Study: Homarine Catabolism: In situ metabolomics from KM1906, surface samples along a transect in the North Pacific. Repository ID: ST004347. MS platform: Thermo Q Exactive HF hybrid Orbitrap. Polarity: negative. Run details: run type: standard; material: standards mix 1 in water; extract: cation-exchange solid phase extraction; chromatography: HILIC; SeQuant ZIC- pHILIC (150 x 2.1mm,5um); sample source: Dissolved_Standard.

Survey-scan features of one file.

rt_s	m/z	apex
473	61.987	2.0e6
476	214.080	5.0e5
481	61.987	2.1e6
481	320.012	4.0e5
482	61.017	5.3e5
482	211.912	3.2e5
482	98.024	3.0e5
484	83.024	3.0e5
486	146.045	6.2e6
488	61.001	3.3e5
492	61.018	3.7e5
494	61.987	2.4e6
494	61.017	5.7e5
495	106.040	1.8e6
495	83.024	5.1e5
495	109.040	4.4e5
495	107.035	3.9e5
495	132.056	3.3e5
500	116.928	1.1e6
502	107.035	4.9e5
503	109.040	3.2e5
506	61.017	4.1e5
507	102.055	3.4e5
510	162.959	3.3e5
511	116.071	3.8e5
517	106.040	1.8e6
517	83.024	6.5e5
517	109.040	4.9e5
517	91.029	3.9e5
520	116.071	9.2e5
524	106.040	3.4e6
524	107.035	9.3e5
524	109.040	5.6e5
524	132.056	5.2e5
524	145.051	4.2e5
524	91.029	3.5e5
525	61.987	2.4e6
525	214.080	5.0e5
525	96.976	4.1e5
530	128.071	8.0e5
